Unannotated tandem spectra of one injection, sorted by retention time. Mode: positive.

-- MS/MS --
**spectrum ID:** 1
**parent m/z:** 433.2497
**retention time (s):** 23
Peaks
375.1546 20, 374.6883 30, 374.1338 20
373.1297 22, 360.9407 19, 349.1623 22
303.0073 21, 292.0298 21, 270.1260 27
268.0725 24, 255.0858 21, 229.1237 22
228.1208 100, 212.0019 22, 174.0776 20
161.0574 22, 140.8521 27, 133.0645 21

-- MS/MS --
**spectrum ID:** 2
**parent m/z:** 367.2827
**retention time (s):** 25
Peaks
367.2841 49, 365.2646 46, 365.1805 53
365.1415 47, 365.1025 37, 325.0175 37
269.1001 48, 265.1772 37, 252.1796 47
234.9840 41, 228.1188 39, 218.1712 40
206.1348 54, 172.0748 36, 160.1402 100
142.1163 37, 132.0984 43, 130.0720 35

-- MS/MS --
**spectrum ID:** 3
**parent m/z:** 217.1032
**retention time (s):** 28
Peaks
217.1054 100, 215.1955 16, 198.1472 11
197.9540 12, 197.0757 19, 193.0012 16
178.9558 11, 176.9303 18, 174.9873 12
173.1332 19, 173.0341 14, 164.0234 17
156.9868 11, 132.0975 15, 116.0755 13
115.0571 18, 94.0544 11, 76.0596 18

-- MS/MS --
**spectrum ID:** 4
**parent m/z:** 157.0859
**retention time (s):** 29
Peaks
157.0867 100, 155.1222 44, 144.1758 39
141.0600 22, 137.0983 24, 137.0189 45
129.0502 42, 125.0574 27, 118.9469 27
113.0952 33, 112.1132 31, 112.0226 6
111.0830 32, 111.0537 44, 97.0679 17
95.0491 29

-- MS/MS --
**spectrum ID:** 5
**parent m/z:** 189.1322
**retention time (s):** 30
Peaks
186.9557 22, 172.0381 42, 166.9830 40
157.0840 44, 150.0264 52, 146.9804 40
145.0373 30, 143.1198 100, 141.1073 47
132.1021 43, 130.0469 48, 128.9598 39
124.0047 36, 105.0794 36, 97.9719 25

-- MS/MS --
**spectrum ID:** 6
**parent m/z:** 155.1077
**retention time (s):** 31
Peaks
151.0814 87, 139.0698 71, 112.9937 77
111.0369 94, 110.9761 85, 110.0739 100
107.0470 69

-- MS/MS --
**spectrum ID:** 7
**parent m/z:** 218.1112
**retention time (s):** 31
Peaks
216.1454 92, 216.0518 81, 201.0771 64
196.1410 75, 194.9443 75, 190.9250 75
185.1153 98, 180.0010 100, 176.1132 62
172.9792 94, 170.0159 68, 164.9960 70
157.0841 70, 132.1021 77, 132.0564 75
124.9907 62, 121.1032 74, 116.0691 68

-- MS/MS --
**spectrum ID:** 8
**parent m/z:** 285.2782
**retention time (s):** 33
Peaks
285.2815 100, 283.1532 40, 260.1293 47
255.0412 28, 248.2442 31, 245.9979 36
243.2805 45, 243.2234 37, 241.1186 28
239.1541 40, 228.1228 100, 199.1626 31
187.1679 35, 177.0361 35, 151.0886 38
119.0901 36, 97.1031 34, 77.8964 39

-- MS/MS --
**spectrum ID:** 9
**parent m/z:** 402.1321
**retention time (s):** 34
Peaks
400.2143 53, 399.1122 34, 388.1671 49
383.2657 28, 378.2096 28, 367.9883 35
305.0302 49, 268.7212 26, 266.7933 12
230.9105 40, 228.1188 100, 224.9733 43
203.1396 15, 196.0935 30, 171.9885 37
163.0638 54, 139.9653 19, 82.0031 67

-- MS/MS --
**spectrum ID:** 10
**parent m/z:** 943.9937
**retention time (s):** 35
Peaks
943.9865 100, 826.9714 27, 825.7986 22
809.9534 37, 768.8804 24, 729.5585 6
716.6558 44, 706.8704 49, 681.4770 54
670.8630 42, 647.8216 28, 603.0445 29
582.9138 5, 373.9028 26, 332.7116 5
228.1218 47, 206.1375 47

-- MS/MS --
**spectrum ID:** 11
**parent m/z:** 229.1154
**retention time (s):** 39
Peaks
227.1757 46, 227.0827 48, 213.1625 67
212.7762 28, 189.1142 67, 187.0372 73
186.9747 46, 184.1120 36, 183.1193 100
145.9302 61, 139.8829 43, 135.1178 97
129.0570 61, 118.0910 84, 113.9692 78
107.0861 48

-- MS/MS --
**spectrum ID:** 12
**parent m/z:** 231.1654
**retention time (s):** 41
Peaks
229.1959 62, 229.1737 36, 229.1511 100
229.1218 92, 220.1488 59, 212.9185 28
207.9558 38, 191.9658 38, 189.9636 60
189.9444 46, 188.9660 52, 183.1118 41
151.1571 52, 151.0446 26, 142.9810 35
130.1218 34, 118.0889 51, 116.0712 51

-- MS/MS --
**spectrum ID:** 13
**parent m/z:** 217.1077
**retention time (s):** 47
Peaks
217.1039 100, 215.1254 12, 213.0027 15
200.7695 16, 200.1665 12, 193.0123 21
184.0121 19, 177.0043 18, 175.9495 11
174.9917 37, 165.0905 14, 157.0740 16
145.0013 17, 135.1317 15, 131.0041 15
129.8812 12, 125.0618 16, 78.8814 18

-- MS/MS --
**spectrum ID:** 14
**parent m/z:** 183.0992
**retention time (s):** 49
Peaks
183.1006 100, 181.0732 46, 181.0464 40
167.1167 29, 163.0308 27, 159.9681 22
154.0556 29, 141.9623 60, 125.9893 24
125.0195 24, 124.0512 26, 123.0623 20
121.8730 23, 121.0659 29, 119.0749 20
112.0289 22, 107.0881 20, 94.9889 25

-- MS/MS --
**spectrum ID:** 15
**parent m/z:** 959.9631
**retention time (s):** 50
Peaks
959.9619 100, 889.5862 44, 882.3474 31
880.8878 44, 867.9174 38, 835.9064 25
820.4771 26, 806.5756 35, 784.4210 40
768.0695 10, 693.7775 30, 655.8498 30
568.8633 17, 443.0647 26, 354.7552 15
317.7710 33, 188.0758 36, 173.8912 40

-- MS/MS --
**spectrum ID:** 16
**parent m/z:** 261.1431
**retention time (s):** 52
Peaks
244.1100 80, 215.1254 76, 205.1129 95
198.1150 71, 192.9957 91, 181.0411 75
154.0137 100, 137.0214 78, 132.1169 100
130.0446 85, 111.0201 75

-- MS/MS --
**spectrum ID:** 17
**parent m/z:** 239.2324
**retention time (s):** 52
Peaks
237.1210 66, 237.0781 46, 237.0383 24
222.1287 17, 217.0826 100, 205.1870 69
152.9658 80, 151.0397 54

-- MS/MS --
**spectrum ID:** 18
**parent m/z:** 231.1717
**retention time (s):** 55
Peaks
231.1682 42, 229.2103 95, 229.1540 31
229.1145 63, 215.1138 47, 196.1298 31
190.9622 89, 186.9884 44, 184.1067 35
183.1385 32, 176.9700 33, 169.0532 44
158.9654 100, 151.0446 46, 136.9562 36
135.0323 35, 132.1044 30, 115.9404 34

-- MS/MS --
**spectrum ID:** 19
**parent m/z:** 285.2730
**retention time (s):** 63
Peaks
268.9885 35, 267.2256 34, 265.1054 31
261.0254 43, 257.2419 100, 249.2421 32
247.2479 41, 244.9407 40, 239.2031 37
224.2156 60, 198.0042 34, 193.9976 38
183.1760 37, 181.0570 43, 135.1200 37
124.9971 38, 117.0939 45, 111.1228 37

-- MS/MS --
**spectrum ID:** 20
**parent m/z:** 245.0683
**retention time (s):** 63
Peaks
243.1034 38, 232.1397 13, 226.1777 34
223.9474 49, 214.9997 44, 202.9664 40
201.1051 38, 184.1119 35, 183.1275 43
183.0969 100, 162.1779 5

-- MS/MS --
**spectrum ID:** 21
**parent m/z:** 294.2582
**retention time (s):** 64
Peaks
253.7271 17, 253.0364 7, 249.0790 26
236.9862 22, 235.0325 34, 230.0222 17
228.9459 6, 227.9593 28, 211.0727 26
204.9191 12, 161.1356 4, 160.2022 10
160.1331 100, 142.9834 21, 133.1058 24
117.0035 21

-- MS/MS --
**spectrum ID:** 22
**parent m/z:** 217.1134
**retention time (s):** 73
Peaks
215.0935 51, 215.0380 56, 198.0717 100
173.0473 61, 172.9792 80, 165.1878 34
150.9836 74, 137.0588 69, 131.0042 90
128.9870 59, 115.8805 26, 112.0817 77
79.0282 59

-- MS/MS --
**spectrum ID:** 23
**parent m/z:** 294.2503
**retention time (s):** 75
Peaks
288.1147 40, 277.2177 40, 271.8724 50
264.0765 43, 255.2417 36, 251.1061 43
246.0013 47, 238.0293 37, 237.2132 39
235.1609 40, 235.0145 38, 223.0464 40
206.9757 46, 184.8312 52, 183.0956 100
160.1366 100, 155.0851 40, 143.1383 40

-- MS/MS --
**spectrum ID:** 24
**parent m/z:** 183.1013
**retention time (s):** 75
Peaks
183.0995 100, 181.1670 7, 181.1305 8
181.0878 18, 181.0717 8, 159.9678 9
158.9026 8, 156.1028 9, 155.0701 9
150.0215 11, 149.1307 9, 143.9775 7
141.9573 14, 140.9465 9, 114.0496 9
114.0347 12, 97.9709 8, 89.8694 7

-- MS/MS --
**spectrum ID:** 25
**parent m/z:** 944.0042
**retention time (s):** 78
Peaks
943.9925 100, 940.4506 26, 928.1565 10
910.7166 17, 828.9638 19, 821.9480 22
819.0121 19, 796.7142 19, 560.8457 28
472.9123 24

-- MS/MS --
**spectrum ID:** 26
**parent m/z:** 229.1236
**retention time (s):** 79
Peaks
227.1127 30, 227.0893 30, 227.0287 33
218.1483 56, 211.0958 29, 194.9775 32
189.9252 30, 186.9552 100, 184.9961 35
184.1201 35, 183.1115 59, 175.9969 33
169.0544 30, 167.1424 41, 116.0797 41
114.0921 42, 108.0996 36, 91.0581 46

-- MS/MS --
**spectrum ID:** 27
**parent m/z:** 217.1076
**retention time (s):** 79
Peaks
207.1386 60, 201.1109 46, 198.1219 41
176.9408 54, 175.9943 48, 174.9925 100
173.0550 8, 141.0954 45, 110.9739 40
80.0362 45

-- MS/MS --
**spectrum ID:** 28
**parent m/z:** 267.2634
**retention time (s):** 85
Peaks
265.2484 100, 265.1365 46, 255.0381 42
233.2086 48, 229.2111 43, 221.0800 42
219.0194 76, 205.1900 45, 205.0703 33
177.0124 48, 173.0080 46, 149.1285 49
129.1023 47, 128.8943 37

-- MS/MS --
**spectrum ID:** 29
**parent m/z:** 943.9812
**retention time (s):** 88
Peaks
943.9846 100, 833.9969 18, 829.0615 16
816.9310 25, 812.1523 23, 760.4327 32
747.7101 13, 704.9244 27, 665.3073 29
656.7928 16, 643.9421 16, 611.9080 19
455.8995 15, 389.9807 24, 381.8411 29
219.0782 27, 174.8899 24, 136.0772 23

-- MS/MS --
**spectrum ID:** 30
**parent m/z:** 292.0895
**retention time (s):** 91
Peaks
277.1844 23, 273.0746 36, 267.7696 26
249.0743 38, 247.1043 20, 224.1027 46
219.0194 4, 205.9404 31, 191.9163 46
169.0520 29, 165.0561 33, 161.1365 38
161.0599 43, 160.1327 100, 147.0407 32
142.9454 38, 123.0450 35, 119.0468 24

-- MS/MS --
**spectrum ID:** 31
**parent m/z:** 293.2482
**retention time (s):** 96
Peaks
293.2453 100, 277.8939 14, 273.0088 11
268.0497 17, 219.8773 14, 218.0368 17
187.0265 12, 182.0763 15, 165.0547 12
161.0649 14, 160.1333 26, 147.0393 20
142.1233 15, 139.0414 18, 124.0446 13
123.0448 15, 119.0489 37, 108.0501 15

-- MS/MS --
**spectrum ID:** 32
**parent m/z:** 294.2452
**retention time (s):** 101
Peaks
292.1352 28, 292.0875 31, 258.0184 27
230.8924 24, 207.1760 31, 197.1344 25
189.0432 23, 187.0346 30, 183.1035 31
162.0565 30, 160.1341 100, 158.0558 25
140.0454 21, 136.0749 30, 134.0673 23
131.9054 38, 120.0804 25, 118.0846 25

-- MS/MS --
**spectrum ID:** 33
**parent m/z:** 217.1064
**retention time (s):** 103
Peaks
199.1400 100, 193.0011 75, 186.9283 70
183.0920 58, 181.0812 81, 179.0489 82
175.0345 91, 158.0282 53

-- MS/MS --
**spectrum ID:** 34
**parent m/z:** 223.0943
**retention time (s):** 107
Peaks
223.0941 100, 221.1095 21, 207.0585 16
205.1414 23, 199.0110 19, 182.9802 23
181.0893 18, 180.1291 28, 173.0157 20
164.9831 17, 164.9601 17, 162.1300 17
150.0556 19, 149.0092 16, 142.9644 27
138.0577 16, 137.9408 25, 130.9654 19

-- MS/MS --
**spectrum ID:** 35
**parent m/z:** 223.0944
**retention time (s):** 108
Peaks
223.0967 100, 210.0562 23, 207.9042 13
207.0642 18, 200.9711 18, 184.9799 18
182.9800 22, 179.0756 9, 175.0531 20
174.9873 16, 163.0257 18, 162.0919 15
161.9476 22, 161.0573 17, 160.9967 18
159.9781 14, 151.0446 15, 146.1515 14

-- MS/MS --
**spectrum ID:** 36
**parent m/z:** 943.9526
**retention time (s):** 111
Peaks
824.3415 78, 803.3408 50, 802.7260 41
785.8992 57, 785.8156 52, 773.0586 35
757.7521 67, 718.9865 100, 704.6186 65
658.8454 11, 657.4465 83, 641.9495 43
491.5296 19, 465.8719 43, 461.8855 80
411.1214 81, 357.0419 52, 115.0049 9

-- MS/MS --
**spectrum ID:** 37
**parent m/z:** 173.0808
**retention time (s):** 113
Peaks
155.9736 49, 155.0727 94, 151.0300 100
120.0325 63, 114.0858 25, 106.9791 60

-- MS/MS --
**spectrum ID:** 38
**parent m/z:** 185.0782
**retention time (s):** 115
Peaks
185.0772 27, 183.1763 5, 183.1003 100
170.0574 20, 167.9772 19, 165.0956 29
159.9782 38, 145.0997 31, 141.9691 34
136.1400 35, 134.9722 10, 133.0347 36
125.0596 34, 113.9668 21

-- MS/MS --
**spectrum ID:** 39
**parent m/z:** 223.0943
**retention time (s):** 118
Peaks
223.0956 100, 214.2159 19, 211.0584 27
209.0682 22, 202.0322 26, 195.1139 19
189.1391 18, 183.0606 20, 182.9798 24
182.9529 25, 165.0267 20, 159.9380 19
147.1084 28, 141.9550 23, 128.9916 20
119.0881 21, 114.0029 19, 111.9722 19

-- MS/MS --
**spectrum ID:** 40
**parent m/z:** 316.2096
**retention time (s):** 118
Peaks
316.2078 100, 309.2123 40, 284.8980 15
279.2360 36, 263.8889 28, 242.0066 25
221.0841 36, 218.8517 15, 216.1251 40
209.1142 42, 208.8122 53, 199.1741 28
176.0685 50, 166.9754 29, 139.0863 26
114.1007 11, 114.0093 34

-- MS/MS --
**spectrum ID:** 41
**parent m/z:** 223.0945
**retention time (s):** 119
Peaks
223.0934 100, 221.0784 15, 208.1397 9
202.0067 13, 200.9728 9, 197.1205 8
197.0563 7, 194.0728 10, 191.0020 9
190.0323 9, 182.9770 9, 164.9985 7
159.1160 9, 149.0117 8, 141.9810 11
137.0052 9, 123.0801 11, 111.8710 9

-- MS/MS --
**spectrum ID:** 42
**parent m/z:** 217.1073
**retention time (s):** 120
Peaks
201.0800 63, 199.9499 63, 196.9194 71
192.1203 47, 184.1149 83, 183.1019 95
181.0600 80, 174.9894 64, 166.0611 59
164.8503 97, 145.0877 75, 141.0908 64
123.0889 88, 99.0504 100, 97.0659 73

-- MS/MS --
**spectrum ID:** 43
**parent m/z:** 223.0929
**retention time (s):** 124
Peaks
223.0942 100, 219.9363 28, 212.1381 23
206.1060 19, 201.0009 18, 171.1101 16
159.9706 8, 149.0943 16, 148.8756 23
141.9691 22, 132.0358 15, 116.9778 7
113.9837 9, 93.9830 19

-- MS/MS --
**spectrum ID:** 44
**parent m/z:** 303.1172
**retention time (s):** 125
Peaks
301.1256 21, 288.0507 18, 284.1811 19
283.1537 21, 270.0671 28, 268.0623 19
265.1349 20, 261.1093 18, 259.0552 18
250.0883 27, 247.0636 19, 223.0016 17
221.0297 17, 179.0890 17, 163.0715 21
138.0618 22, 137.0576 100, 133.1012 18

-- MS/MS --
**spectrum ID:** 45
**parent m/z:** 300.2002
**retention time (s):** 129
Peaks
285.0961 33, 281.0680 36, 268.0628 37
257.2478 49, 251.0840 30, 225.1467 35
222.0784 27, 197.0541 36, 189.0843 30
186.0806 30, 153.0668 30, 151.9437 29
151.0863 36, 137.0601 100, 134.0374 27
128.1273 34, 120.0761 28, 82.0590 28

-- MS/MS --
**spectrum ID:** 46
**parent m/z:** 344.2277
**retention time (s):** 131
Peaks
342.1544 22, 283.1738 27, 272.9167 21
239.1446 24, 239.0896 25, 236.0222 21
223.1354 28, 210.9947 21, 203.0716 24
185.0805 100, 170.0548 26, 155.0361 28
154.0645 25, 153.0559 60, 149.0578 26
139.0393 23, 133.0898 22, 127.0443 21

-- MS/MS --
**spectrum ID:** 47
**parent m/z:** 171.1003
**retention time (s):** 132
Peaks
171.0995 100, 161.0422 20, 157.1439 17
155.1131 16, 155.0602 14, 155.0325 17
153.0126 22, 145.9639 13, 144.1065 16
142.1446 12, 133.0048 13, 128.9801 13
128.9440 14, 127.0370 15, 126.0586 16
110.9782 11, 109.0307 14, 107.0552 15

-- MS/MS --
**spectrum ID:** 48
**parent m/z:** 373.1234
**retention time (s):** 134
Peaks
373.1237 100, 371.1948 34, 371.1680 31
357.2261 25, 330.0887 28, 323.1794 21
317.1364 38, 311.2102 25, 303.0836 28
297.1399 31, 291.0173 36, 265.0702 26
247.0668 27, 246.0668 27, 224.0878 27
209.0825 30, 120.8668 16, 105.0734 40

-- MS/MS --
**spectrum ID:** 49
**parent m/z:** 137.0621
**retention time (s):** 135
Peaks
123.0714 100, 122.0358 86, 121.0464 88
120.0478 52, 119.9127 70, 119.0208 82

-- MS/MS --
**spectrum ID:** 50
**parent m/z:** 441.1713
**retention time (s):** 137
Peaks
441.1707 100, 436.9283 41, 425.2964 33
393.1671 38, 384.1996 32, 381.0174 33
377.6993 33, 323.0328 36, 301.1742 31
296.1425 53, 286.0716 38, 263.1298 35
242.1367 42, 241.1127 30, 219.0549 35
157.0043 35, 137.0542 35, 117.0920 32

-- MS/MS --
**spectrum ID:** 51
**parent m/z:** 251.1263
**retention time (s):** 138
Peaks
251.1255 100, 249.1105 8, 244.0541 8
237.1334 11, 235.2096 7, 235.1730 8
229.0725 13, 219.0989 8, 210.0360 11
208.1482 11, 189.0213 12, 185.8308 7
183.9987 13, 175.0347 10, 173.0865 9
170.0133 7, 147.0190 9, 143.1096 10

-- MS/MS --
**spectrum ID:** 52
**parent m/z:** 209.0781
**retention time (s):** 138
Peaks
209.0772 100, 207.0643 35, 195.0693 41
193.0870 30, 187.0183 30, 167.1400 8
167.1116 53, 165.0547 47, 147.0479 48
143.9489 50, 135.0808 44, 121.0616 36
115.9619 25, 108.9975 31, 99.0009 36

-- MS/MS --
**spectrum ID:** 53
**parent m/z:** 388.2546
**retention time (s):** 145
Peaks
388.2554 21, 372.2171 11, 371.2308 100
370.7351 12, 368.2027 11, 354.2085 9
334.2166 9, 329.1460 11, 294.1050 10
266.1635 11, 255.1624 11, 254.1445 10
241.8055 13, 227.1671 13, 188.0733 11
161.0121 9, 149.0215 21, 121.1033 14

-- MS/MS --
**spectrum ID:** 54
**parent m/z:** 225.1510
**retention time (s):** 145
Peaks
225.1528 49, 223.0913 53, 221.0950 52
209.1482 100, 209.0856 61, 207.1362 95
185.9818 59, 173.0605 49, 171.1025 61
151.0717 53, 151.0350 54, 149.0969 52
145.0639 75, 140.0480 47, 139.0418 52
124.1179 56, 118.9818 68, 95.0831 54

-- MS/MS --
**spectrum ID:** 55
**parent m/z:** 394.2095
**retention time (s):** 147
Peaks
394.2087 100, 376.2235 46, 375.1704 41
363.1184 36, 359.1624 37, 350.1650 54
310.1231 47, 288.9908 53, 263.0040 39
224.8185 41, 223.1298 46, 214.1141 43
209.0827 34, 195.0612 38, 183.0392 36
182.0846 40, 165.0575 36, 149.0264 35

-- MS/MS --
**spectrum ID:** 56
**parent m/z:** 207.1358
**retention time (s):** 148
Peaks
207.1390 100, 205.0788 52, 189.1089 32
179.2329 36, 177.1078 80, 176.0420 12
175.0242 60, 165.9611 47, 148.9413 24
147.9931 29, 143.1025 46, 133.9821 51
123.0293 60

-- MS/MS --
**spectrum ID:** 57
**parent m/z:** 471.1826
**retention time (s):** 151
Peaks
471.1813 100, 469.2583 30, 469.1570 40
456.2520 52, 455.2502 44, 454.2820 26
432.0910 28, 396.9881 26, 369.7008 31
324.0349 29, 283.1671 28, 283.1451 28
253.0587 30, 244.1256 28, 243.0789 29
243.0385 30, 143.8319 34, 110.0702 27

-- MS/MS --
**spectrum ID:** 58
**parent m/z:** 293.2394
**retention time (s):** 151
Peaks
293.2411 100, 291.1190 30, 275.1240 34
275.1009 33, 261.1254 35, 260.0909 38
235.0479 26, 233.1113 29, 223.0403 43
216.1220 26, 209.9438 30, 209.1601 40
181.0465 44, 169.2020 26, 161.1357 29
160.1329 83, 140.1091 35, 137.0681 43

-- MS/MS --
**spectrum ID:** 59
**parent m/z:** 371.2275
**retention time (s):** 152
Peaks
371.2318 100, 369.1769 30, 369.1374 38
327.1989 33, 290.1319 29, 285.1634 36
283.1740 30, 257.0157 32, 221.1452 32
215.0351 35, 205.1615 30, 185.0856 30
171.1414 36, 154.0731 43, 133.0971 36
133.0880 31, 130.0924 42, 100.9910 44

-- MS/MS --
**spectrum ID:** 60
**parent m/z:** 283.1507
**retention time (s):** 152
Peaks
283.1500 100, 281.1014 9, 267.2586 9
265.2452 10, 259.0746 8, 251.0840 8
247.2389 10, 242.0747 10, 206.8325 9
201.0885 9, 183.1090 10, 153.1284 8
141.0553 8, 141.0270 10, 133.8210 9
109.0994 8, 104.9632 11, 99.0485 11

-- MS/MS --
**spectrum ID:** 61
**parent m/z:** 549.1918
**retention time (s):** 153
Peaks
549.1960 100, 546.7820 20, 544.1558 21
527.0182 21, 488.1467 19, 467.0839 19
465.9877 20, 414.0278 19, 387.1329 38
363.0651 19, 354.1184 20, 352.1027 20
329.1349 19, 297.1982 18, 269.1033 22
263.0619 21, 236.9987 21, 132.1067 19

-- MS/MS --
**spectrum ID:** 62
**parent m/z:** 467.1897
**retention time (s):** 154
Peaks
467.1865 100, 465.2064 9, 437.0658 8
429.2292 10, 408.4384 8, 405.2471 7
378.0709 8, 354.1373 9, 324.1033 8
297.1229 8, 268.1509 8, 267.0701 7
265.1514 10, 222.1379 8, 165.0549 8
135.1203 9, 131.0567 7, 124.0868 7

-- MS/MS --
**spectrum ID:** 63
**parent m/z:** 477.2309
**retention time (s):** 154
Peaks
477.2257 100, 475.1923 58, 413.7162 40
378.0747 38, 367.1570 37, 346.0643 31
344.1639 33, 329.3842 46, 310.1650 41
300.8877 37, 257.1180 38, 219.0638 43
215.0586 49, 209.1057 45, 197.0564 35
161.0954 35, 160.0866 45, 148.0562 39

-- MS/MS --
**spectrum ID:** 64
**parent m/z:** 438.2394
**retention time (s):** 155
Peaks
438.2361 100, 436.7081 28, 425.7729 25
425.2269 35, 417.2090 26, 413.2833 32
400.7964 42, 397.1908 49, 387.2115 26
379.2289 27, 367.0961 23, 352.2561 36
346.2495 31, 265.1158 35, 182.9745 31
149.0823 26, 131.0020 31, 129.0993 29

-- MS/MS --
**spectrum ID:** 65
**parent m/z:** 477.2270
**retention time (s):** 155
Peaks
477.2263 100, 432.1246 19, 431.1199 27
422.8908 23, 417.0342 18, 415.2560 20
389.1447 23, 354.1037 26, 330.1107 24
295.0888 19, 289.0314 19, 287.0487 18
285.1636 20, 242.9489 20, 215.1228 22
161.0954 25, 127.0551 25, 98.0370 20

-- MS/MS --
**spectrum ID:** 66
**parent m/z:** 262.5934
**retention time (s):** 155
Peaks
260.0784 32, 251.0877 38, 244.1633 35
242.0764 100, 241.0449 35, 237.0356 38
218.0782 38, 207.1390 42, 205.0847 40
203.0690 35, 179.0466 32, 171.1025 40
169.0418 35, 155.1075 50, 133.0716 41
119.0859 38, 117.0705 37, 110.9783 34

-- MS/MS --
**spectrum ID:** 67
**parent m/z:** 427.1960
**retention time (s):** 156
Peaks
425.4978 40, 425.2556 34, 423.3616 58
387.1097 33, 359.1247 31, 283.1440 47
277.1449 36, 271.0855 40, 266.1646 37
265.1404 100, 261.1225 36, 235.1122 43
232.9445 35, 232.0584 38, 217.1211 52
184.0741 36, 139.0723 38, 136.0821 48

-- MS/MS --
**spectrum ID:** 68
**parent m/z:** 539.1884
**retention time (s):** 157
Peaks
539.1858 100, 537.1918 33, 507.5066 30
501.2938 24, 372.1659 29, 359.0606 28
347.1685 24, 347.1389 23, 343.0956 37
339.0842 23, 319.1032 25, 307.1059 26
211.0644 28, 209.0654 25, 193.1094 24
181.0521 33, 140.0504 24, 112.8563 24

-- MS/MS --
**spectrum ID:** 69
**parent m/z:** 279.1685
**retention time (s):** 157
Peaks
277.1187 52, 260.2036 51, 255.1529 63
232.0676 69, 221.0300 80, 220.9915 74
219.0226 62, 212.8608 57, 201.0492 57
194.0453 66, 180.0974 57, 178.9987 57
177.1741 82, 175.1455 65, 174.9954 100
162.1074 77, 131.9033 62, 91.0621 55

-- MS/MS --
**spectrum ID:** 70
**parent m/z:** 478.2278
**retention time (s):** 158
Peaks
478.2321 98, 330.1757 70, 327.1306 56
315.1239 54, 285.1097 100, 277.0918 57
265.0800 54, 255.9640 66, 233.1146 60
227.0887 57, 211.0701 59, 209.1200 74
163.0589 57, 149.0604 69, 138.0672 54
135.0486 90, 133.0489 54, 115.0391 60

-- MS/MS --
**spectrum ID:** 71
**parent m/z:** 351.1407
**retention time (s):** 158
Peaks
351.1404 100, 349.1962 16, 341.0475 20
316.8531 11, 315.3140 21, 289.0211 24
284.6898 18, 271.1346 28, 260.1200 12
256.0309 18, 253.1064 20, 243.0791 21
235.1125 19, 186.1024 18, 164.0847 15
161.0600 19, 160.9944 21, 125.1265 14

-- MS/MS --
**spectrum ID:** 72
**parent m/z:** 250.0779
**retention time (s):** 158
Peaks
250.0773 80, 232.0796 61, 231.1165 59
228.0708 72, 223.1148 85, 216.1368 90
215.1023 80, 215.0585 70, 209.9930 80
193.9814 59, 185.0370 100, 180.1267 80
177.9856 80, 176.9781 72, 147.9956 59
146.9709 85, 136.9587 74, 95.9828 67

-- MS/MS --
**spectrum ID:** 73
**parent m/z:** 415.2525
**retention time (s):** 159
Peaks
415.2586 100, 397.2617 31, 379.0540 24
373.0720 27, 327.2203 26, 308.1422 24
282.1700 24, 277.0585 30, 269.1097 25
265.1576 27, 230.0495 27, 221.1362 28
221.0504 28, 214.1283 25, 177.1065 27
167.8173 32, 133.0861 61, 133.0393 26

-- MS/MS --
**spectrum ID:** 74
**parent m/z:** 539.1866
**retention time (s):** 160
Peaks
539.1896 100, 501.0882 16, 498.4854 19
489.4929 19, 457.0944 16, 398.0991 16
373.1797 15, 309.1106 15, 299.1259 20
297.1741 27, 295.0952 19, 288.1013 16
283.1404 19, 240.0568 15, 181.0546 14
165.8304 19, 159.1084 14, 140.0478 19

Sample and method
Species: Homo sapiens
Mass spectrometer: maXis
Method: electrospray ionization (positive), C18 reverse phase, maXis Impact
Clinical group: healthy
Material: skin swab
Extract: ethanol-water (1:1)
Study: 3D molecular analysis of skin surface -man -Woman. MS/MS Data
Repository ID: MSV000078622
